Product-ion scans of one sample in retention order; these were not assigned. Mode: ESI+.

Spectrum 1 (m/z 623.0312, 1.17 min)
m/z	Abundance
289.930	45
331.942	83
351.950	84
353.949	48
393.961	184
413.971	101
415.965	116
416.946	40
455.980	162
457.976	59
475.991	180
477.985	351
540.003	811
541.006	92
558.014	272
623.032	999

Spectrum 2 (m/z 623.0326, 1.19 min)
m/z	Abundance
125.965	42
289.930	52
331.943	68
351.948	82
353.943	40
373.958	42
393.962	163
395.958	39
413.969	123
415.964	111
455.980	115
457.979	51
475.991	172
477.985	264
478.988	41
540.004	775
541.004	123
558.016	193
623.032	999

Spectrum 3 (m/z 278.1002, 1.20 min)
m/z	Abundance
84.048	49
105.042	313
106.046	51
114.028	56
118.060	118
121.039	195
134.074	77
135.064	50
143.047	50
144.057	568
145.056	90
160.063	148
161.085	448
171.071	78
172.054	56
186.085	69
188.060	168
188.098	390
190.114	179
198.083	53
216.095	999
217.099	110

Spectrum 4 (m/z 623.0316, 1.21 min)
m/z	Abundance
289.930	53
331.943	112
351.949	50
393.962	160
413.969	94
415.964	87
455.981	154
457.975	43
475.989	167
477.985	269
478.989	41
540.003	825
541.008	83
558.014	241
623.031	999

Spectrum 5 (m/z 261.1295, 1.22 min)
m/z	Abundance
73.034	52
84.014	468
84.050	71
86.066	422
87.069	67
103.024	55
105.043	67
110.044	57
114.026	75
120.055	67
130.023	196
132.075	88
142.025	98
144.057	999
145.061	129
152.085	48
168.080	71
170.095	221
198.092	175
214.042	79
215.096	60
244.102	94

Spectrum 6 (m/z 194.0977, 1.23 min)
m/z	Abundance
77.007	52
79.023	117
95.020	24
103.026	175
105.016	57
105.042	999
106.045	68

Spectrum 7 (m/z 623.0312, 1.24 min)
m/z	Abundance
289.931	52
331.942	77
351.953	56
353.946	50
393.963	201
413.968	98
415.964	113
455.982	159
457.977	47
475.991	159
477.985	347
540.003	822
541.006	76
558.016	278
623.031	999

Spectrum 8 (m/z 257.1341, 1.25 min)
m/z	Abundance
81.014	92
84.050	58
86.066	52
94.996	58
95.031	59
97.010	109
109.012	65
111.026	81
123.030	78
127.024	357
138.031	144
141.041	51
144.056	231
169.040	293
169.077	64
170.048	58
185.034	64
185.062	83
193.113	51
197.108	999
198.110	82
257.133	181

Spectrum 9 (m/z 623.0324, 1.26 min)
m/z	Abundance
125.966	44
289.929	44
290.916	49
331.945	122
333.941	47
351.949	81
373.955	49
393.961	201
413.971	127
415.966	157
455.981	172
457.981	59
475.989	197
477.985	322
540.004	903
541.005	85
558.014	296
623.031	999

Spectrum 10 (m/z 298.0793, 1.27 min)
m/z	Abundance
91.025	81
105.043	80
107.022	47
119.023	208
121.039	539
122.042	72
123.017	133
135.021	93
136.050	999
137.053	98
144.057	72
147.019	76
165.032	69
170.038	59
173.037	205
174.035	46
188.051	148
198.036	176
206.061	76
216.047	234
234.058	228
234.097	92

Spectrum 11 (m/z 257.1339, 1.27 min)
m/z	Abundance
81.014	61
84.928	53
95.029	82
105.041	61
109.013	162
111.027	65
113.006	76
123.030	96
127.024	377
138.030	224
139.028	39
139.100	57
141.038	41
144.056	137
167.056	48
169.038	263
170.043	42
171.041	82
197.108	999
198.112	90
211.125	50
257.135	176

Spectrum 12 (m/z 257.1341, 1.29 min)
m/z	Abundance
81.014	99
82.022	50
86.068	73
100.046	50
105.041	85
109.012	283
111.028	53
123.028	161
127.024	476
138.030	358
139.033	52
144.057	149
165.049	49
165.120	57
169.038	343
170.059	47
179.096	51
184.059	68
197.109	999
198.114	90
199.113	49
257.133	229

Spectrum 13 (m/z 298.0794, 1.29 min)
m/z	Abundance
91.024	81
105.043	58
107.022	54
119.022	274
121.039	672
122.041	60
123.017	88
127.007	60
135.018	105
136.051	999
137.054	102
144.056	75
147.024	56
160.054	42
165.031	83
173.038	101
188.049	130
198.036	186
216.046	185
234.058	152
234.095	49
235.061	50

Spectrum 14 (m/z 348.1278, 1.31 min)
m/z	Abundance
70.032	96
91.025	162
105.041	177
119.023	214
124.992	61
125.999	402
127.007	269
129.077	83
141.995	108
144.057	429
168.058	72
174.055	73
183.070	198
185.077	999
209.080	63
217.061	136
228.055	81
245.058	673
246.069	97
261.054	74
304.136	179
305.136	71

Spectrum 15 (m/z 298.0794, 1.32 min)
m/z	Abundance
91.024	190
103.026	85
107.020	128
114.031	66
119.022	309
121.038	999
123.019	212
127.006	99
135.020	120
136.051	921
137.053	94
144.058	110
147.019	83
160.053	70
165.034	97
173.038	229
188.050	232
198.036	373
206.062	65
216.048	429
234.058	249
234.096	97

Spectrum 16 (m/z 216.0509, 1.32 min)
m/z	Abundance
84.015	130
84.929	152
94.035	200
97.000	61
102.993	96
105.042	78
110.034	83
114.028	139
122.035	308
127.008	79
130.024	222
130.987	243
133.006	208
140.011	623
140.045	127
161.081	54
168.043	999
170.059	86
170.094	190
200.106	54

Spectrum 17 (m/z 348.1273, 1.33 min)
m/z	Abundance
86.067	38
91.025	180
98.986	38
105.041	78
119.022	163
120.985	69
125.998	435
127.006	285
141.994	42
144.057	130
145.060	39
170.055	66
183.070	212
185.077	999
186.083	74
187.076	57
194.097	40
217.062	118
245.058	615
246.062	59
261.052	51
304.134	179

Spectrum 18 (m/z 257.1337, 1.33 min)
m/z	Abundance
88.080	95
95.032	65
109.015	81
111.028	109
123.030	75
124.973	62
125.009	125
127.024	249
138.031	358
139.032	86
139.064	64
144.056	142
165.045	73
168.065	79
169.040	270
170.074	84
193.114	113
194.059	70
197.108	999
198.112	127
211.126	103
257.134	160

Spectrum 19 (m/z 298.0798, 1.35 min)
m/z	Abundance
91.025	119
97.993	66
105.041	63
107.021	70
119.024	110
120.024	60
121.038	999
122.041	116
123.017	86
127.008	117
135.017	61
136.050	706
137.054	94
144.056	113
165.034	74
173.038	165
178.064	93
188.052	70
198.036	166
216.048	222
234.059	118
234.093	120

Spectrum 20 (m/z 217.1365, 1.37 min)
m/z	Abundance
71.052	34
84.014	999
84.998	61
85.019	29
88.083	69
102.026	79
112.012	37
114.026	20
127.005	29
130.024	541
131.027	24
140.010	28
168.042	29
171.128	126
200.108	457
201.111	24

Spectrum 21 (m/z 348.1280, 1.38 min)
m/z	Abundance
91.024	190
105.042	173
119.023	255
124.988	48
125.999	526
127.005	212
136.039	63
141.994	56
144.056	134
156.049	49
170.054	59
183.074	153
184.075	60
185.077	999
186.081	83
187.073	73
217.062	130
245.057	749
246.062	74
261.051	69
304.134	213
332.144	52

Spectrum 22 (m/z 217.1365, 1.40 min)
m/z	Abundance
71.052	26
84.014	999
84.998	72
85.018	30
88.082	94
94.984	21
102.026	51
130.024	581
131.027	36
171.127	60
200.109	385
201.112	26

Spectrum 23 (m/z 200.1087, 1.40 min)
m/z	Abundance
84.013	85
84.051	78
84.998	275
95.032	140
96.017	66
102.026	116
103.029	45
105.043	48
112.011	55
130.025	999
131.025	54
144.055	75
200.105	124

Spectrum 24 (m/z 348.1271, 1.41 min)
m/z	Abundance
86.066	70
91.024	136
105.041	135
119.023	220
125.999	372
127.006	209
144.058	135
158.072	63
183.070	186
184.076	71
185.078	999
186.079	169
187.074	98
203.078	67
217.059	73
242.120	82
245.058	841
246.059	80
247.055	67
261.055	87
304.134	251
332.139	113

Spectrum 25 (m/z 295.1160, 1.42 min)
m/z	Abundance
84.013	173
91.024	86
103.025	105
105.042	97
107.023	54
120.054	999
121.038	212
121.057	116
130.024	67
131.024	66
136.051	274
144.057	796
145.059	68
156.057	63
158.069	76
166.062	149
170.076	65
185.086	56
186.070	186
232.078	83
234.094	71
248.114	44

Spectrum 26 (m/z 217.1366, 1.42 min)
m/z	Abundance
71.052	44
84.014	999
84.998	85
85.018	27
88.081	87
102.027	71
130.024	682
131.028	26
171.127	79
200.109	470
201.113	35

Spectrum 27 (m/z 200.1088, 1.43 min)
m/z	Abundance
81.039	45
84.013	214
84.996	172
94.983	80
95.031	133
102.028	79
105.042	95
121.014	48
122.043	42
124.048	136
130.024	999
131.026	59
155.039	46
158.947	44
172.112	46
200.112	112

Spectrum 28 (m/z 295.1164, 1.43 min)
m/z	Abundance
84.014	199
91.025	95
103.025	76
105.042	103
117.043	57
119.022	75
120.054	997
121.039	180
121.058	86
130.026	64
131.023	106
136.050	227
143.048	57
144.057	999
145.060	132
156.056	63
158.070	54
166.064	163
170.075	79
186.072	185
230.102	77
232.080	105

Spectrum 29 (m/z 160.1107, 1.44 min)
m/z	Abundance
91.025	62
103.029	25
105.017	24
115.027	153
116.031	41
117.040	134
118.043	30
127.027	59
128.026	44
130.041	21
132.055	31
142.041	20
143.048	412
144.056	999
145.041	55
145.061	32
146.038	26
155.037	117
156.040	26

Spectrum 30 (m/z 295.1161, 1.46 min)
m/z	Abundance
84.013	166
91.024	64
103.025	109
105.042	81
119.022	42
120.054	999
121.039	203
121.056	79
130.025	53
131.026	44
136.051	167
143.052	49
144.057	916
145.057	62
156.057	68
166.064	100
170.074	57
185.086	69
186.070	188
230.102	72
232.080	77
278.088	36

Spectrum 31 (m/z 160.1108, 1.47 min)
m/z	Abundance
91.027	31
115.026	140
116.032	42
117.042	165
118.037	37
127.028	39
128.028	44
142.041	43
143.048	246
144.056	999
145.042	51
145.057	80
146.038	26
155.037	123

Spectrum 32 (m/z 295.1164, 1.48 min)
m/z	Abundance
84.014	182
91.023	55
103.026	89
105.041	107
117.042	35
119.021	39
120.054	999
121.037	185
121.059	78
130.023	63
131.023	88
136.050	134
144.057	955
145.060	101
149.046	39
156.058	80
166.065	160
170.074	47
185.086	65
186.071	158
230.101	67
232.079	95

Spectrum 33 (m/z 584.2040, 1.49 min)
m/z	Abundance
147.035	272
149.051	182
177.012	185
181.026	79
199.052	87
208.987	59
231.026	268
254.047	84
288.054	80
308.062	63
320.100	63
325.088	999
326.092	196
327.085	95
379.102	157
436.127	89
437.145	172
438.156	63
454.136	279
455.138	60
566.196	168
584.202	83

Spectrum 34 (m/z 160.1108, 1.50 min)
m/z	Abundance
91.023	57
103.025	26
115.027	221
116.029	29
117.041	177
127.030	60
128.026	40
129.030	45
132.055	23
142.042	31
143.049	360
144.057	999
145.041	45
145.062	65
155.036	73

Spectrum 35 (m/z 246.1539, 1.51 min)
m/z	Abundance
83.018	99
84.049	31
84.998	999
86.002	58
89.012	97
96.999	39
101.030	42
105.042	163
121.039	29
125.997	79
126.030	47
127.008	29
129.049	35
144.056	144
144.078	74
145.058	31
162.033	77
163.038	57
171.069	28
185.068	38
187.074	72
246.156	87

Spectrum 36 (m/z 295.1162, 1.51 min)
m/z	Abundance
84.013	125
91.024	38
103.026	77
105.042	87
120.054	771
121.038	135
121.057	55
130.025	75
131.023	55
136.050	56
143.049	44
144.056	999
145.060	106
149.052	36
156.059	39
158.074	34
166.064	130
170.074	40
185.085	40
186.071	129
230.098	37
232.079	99

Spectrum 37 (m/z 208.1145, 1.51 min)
m/z	Abundance
77.007	27
79.022	46
103.025	113
105.017	22
105.042	999
106.045	39
121.037	30
148.088	277

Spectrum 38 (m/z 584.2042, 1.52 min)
m/z	Abundance
118.005	52
147.035	343
149.051	179
177.012	145
181.028	91
231.027	281
254.046	60
288.050	64
308.062	57
320.099	62
325.088	999
326.090	160
327.086	70
379.102	85
391.103	49
436.128	128
437.147	182
454.136	265
455.145	74
509.168	61
566.190	113
584.205	62

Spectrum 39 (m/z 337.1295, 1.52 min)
m/z	Abundance
105.041	180
110.043	117
121.038	94
144.057	999
145.059	133
146.036	625
156.058	334
158.074	187
168.059	165
170.040	118
171.070	109
182.038	100
184.054	624
186.074	183
194.038	94
200.050	135
212.052	480
224.050	97
226.069	102
254.065	130
257.114	300
272.076	188

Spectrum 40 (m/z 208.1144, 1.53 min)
m/z	Abundance
77.007	27
79.023	37
103.026	109
105.019	26
105.042	999
106.045	75
148.088	185
149.091	24

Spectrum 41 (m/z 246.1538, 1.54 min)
m/z	Abundance
79.022	25
83.018	36
84.052	27
84.998	999
86.000	56
89.011	51
96.999	24
98.982	26
105.042	185
110.038	23
125.995	25
126.029	26
127.006	22
132.054	27
144.058	83
144.078	103
160.030	26
162.032	150
187.074	105
202.068	32
217.076	23
246.155	67

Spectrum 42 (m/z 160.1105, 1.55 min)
m/z	Abundance
91.025	43
107.022	21
115.026	174
116.031	39
117.041	242
127.029	85
128.024	42
130.038	52
142.040	44
143.048	340
144.055	999
145.059	79
155.036	127

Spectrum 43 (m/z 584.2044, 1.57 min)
m/z	Abundance
118.005	67
147.035	405
149.050	147
177.012	150
181.030	64
199.051	97
231.026	349
254.048	66
293.083	59
296.061	61
308.061	64
325.088	999
326.091	167
327.084	114
379.102	106
436.124	61
437.145	145
454.135	253
455.139	61
566.192	123
567.194	59
584.199	74

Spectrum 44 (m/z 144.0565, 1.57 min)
m/z	Abundance
89.009	108
90.015	51
91.024	219
96.052	36
101.008	56
103.026	53
105.011	41
113.001	52
115.027	647
116.030	103
117.033	483
118.036	100
119.025	50
126.015	64
127.027	103
128.024	548
129.028	76
134.033	31
141.032	31
142.041	188
144.056	999

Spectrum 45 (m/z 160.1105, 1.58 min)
m/z	Abundance
77.005	29
91.024	73
115.028	179
116.023	34
117.042	222
130.040	40
142.042	32
143.049	325
144.056	999
145.038	31
145.061	32
146.038	26
155.037	143

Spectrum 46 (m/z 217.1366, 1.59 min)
m/z	Abundance
71.053	47
84.014	821
84.999	58
85.017	33
88.082	158
102.026	54
105.042	32
115.027	40
117.042	109
130.024	369
132.056	53
143.049	104
144.056	999
145.059	37
155.037	55
171.127	53
172.112	36
200.108	561
201.112	47

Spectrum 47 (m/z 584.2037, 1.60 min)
m/z	Abundance
147.035	291
149.050	140
177.011	131
181.026	86
222.054	62
231.027	309
254.046	74
268.067	56
288.051	67
293.088	57
296.061	53
308.062	50
325.088	999
326.090	175
327.084	110
379.102	93
391.102	46
436.125	96
437.142	148
454.136	265
566.188	114
567.195	60

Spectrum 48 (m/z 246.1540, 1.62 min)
m/z	Abundance
84.998	999
86.001	28
86.066	46
89.012	21
105.041	120
144.057	25
144.078	116
187.075	85
246.153	88

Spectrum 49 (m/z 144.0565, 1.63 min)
m/z	Abundance
77.007	27
89.009	41
90.016	38
91.025	241
95.020	21
103.027	59
105.021	39
111.994	24
113.000	27
115.027	734
116.033	119
117.034	338
118.044	59
127.028	166
128.024	347
129.031	64
142.040	98
144.056	999

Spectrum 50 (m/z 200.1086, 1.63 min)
m/z	Abundance
84.014	95
84.998	334
94.985	62
95.031	104
102.027	176
105.041	114
130.024	999
131.023	48
140.934	38
144.055	44
145.048	35
153.116	35
172.113	39
174.950	35
176.960	62
200.107	608

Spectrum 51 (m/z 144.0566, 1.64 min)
m/z	Abundance
77.006	70
89.009	34
90.013	28
91.025	247
92.028	21
95.019	38
101.009	22
102.017	25
103.027	49
105.016	22
106.024	28
113.002	19
115.027	727
116.031	110
117.032	568
118.040	72
126.019	19
127.028	125
128.024	280
129.030	124
142.039	150
144.055	999

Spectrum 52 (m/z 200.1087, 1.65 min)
m/z	Abundance
79.022	39
84.014	229
84.997	197
88.082	71
94.001	42
94.983	69
95.032	54
102.028	135
103.027	40
105.043	97
106.048	39
112.008	51
121.039	59
130.024	999
144.058	46
154.065	36
172.110	103
200.108	641

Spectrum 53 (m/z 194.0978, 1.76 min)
m/z	Abundance
79.023	115
91.023	25
95.021	37
103.026	193
105.016	26
105.042	999
106.045	115
119.044	31
127.006	31
132.055	27
135.017	31
175.065	49
182.059	36

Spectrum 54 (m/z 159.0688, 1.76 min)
m/z	Abundance
77.007	65
91.025	37
105.021	37
105.040	117
115.027	837
116.024	104
117.030	999
118.036	98
130.039	877
131.045	90
132.055	779
133.058	72
140.024	133
142.040	236
143.048	347
144.056	471
145.057	49
155.038	77
159.070	185

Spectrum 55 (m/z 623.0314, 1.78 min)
m/z	Abundance
289.929	65
331.944	85
351.951	80
393.964	161
413.968	102
415.964	76
455.981	129
457.978	45
475.990	189
477.984	326
540.003	910
541.005	86
558.016	258
623.032	999

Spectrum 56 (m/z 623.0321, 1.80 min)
m/z	Abundance
269.924	39
289.928	41
331.943	67
333.942	39
351.950	68
353.946	62
393.963	171
413.969	132
415.966	119
455.979	182
475.991	148
477.985	314
540.003	831
541.009	96
558.015	243
623.032	999

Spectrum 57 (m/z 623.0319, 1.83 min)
m/z	Abundance
125.965	41
269.920	48
289.928	53
290.915	40
331.944	77
351.951	85
393.963	231
395.961	43
413.970	116
415.966	123
455.982	164
457.978	45
475.990	195
477.984	384
540.002	923
541.005	128
558.014	308
623.031	999

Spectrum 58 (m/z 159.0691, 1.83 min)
m/z	Abundance
70.034	45
91.025	88
93.028	42
102.016	52
104.025	56
105.043	128
115.027	532
116.025	115
117.030	999
118.033	63
127.028	51
128.024	60
130.038	953
131.043	101
132.056	601
140.025	128
142.041	260
143.049	263
144.057	447
145.061	87
155.035	41
159.067	209

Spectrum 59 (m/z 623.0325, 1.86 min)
m/z	Abundance
289.929	68
331.942	122
351.946	76
353.946	61
393.963	192
413.969	124
415.967	136
455.982	191
457.977	55
475.987	210
477.984	340
478.987	44
540.003	922
541.003	92
558.015	334
623.032	999

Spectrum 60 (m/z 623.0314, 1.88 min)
m/z	Abundance
289.932	78
290.915	46
331.943	101
333.940	44
349.955	41
351.950	74
353.944	56
393.962	197
413.972	147
415.965	120
455.982	174
457.978	70
475.989	210
477.984	380
540.003	986
541.006	129
558.014	305
623.031	999

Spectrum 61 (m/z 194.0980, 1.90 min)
m/z	Abundance
79.022	86
91.025	41
95.020	27
98.031	38
103.026	279
105.041	999
106.044	138
108.053	28
130.041	27
133.047	30
135.018	27
143.048	29
148.089	30
150.069	45
167.004	36
172.991	27

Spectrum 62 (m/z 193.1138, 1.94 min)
m/z	Abundance
77.007	49
79.024	66
91.024	26
98.067	27
103.026	122
105.017	38
105.041	999
106.046	105
107.023	35
122.070	29
123.072	33
132.986	21
143.048	31
148.076	22
166.023	28
167.007	28
193.112	26

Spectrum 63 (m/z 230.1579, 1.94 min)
m/z	Abundance
105.042	127
114.101	383
115.026	92
117.040	135
118.037	107
127.007	285
130.037	145
143.049	525
144.057	621
145.061	83
146.035	102
155.046	102
156.058	214
156.118	80
157.063	137
158.073	999
159.077	193
160.056	113
167.051	141
168.057	236
169.064	114
170.038	96

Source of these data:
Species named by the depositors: Several mushrooms species
Acquired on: impact HD
Extract: methanol
Material: mushroom fruiting body tissue
Setting: wild collected, mushroom festival, rural
Project: Mount Pisgah Mushrooms 2019 Samples
Keywords: Mushrooms, Mount Pisgah
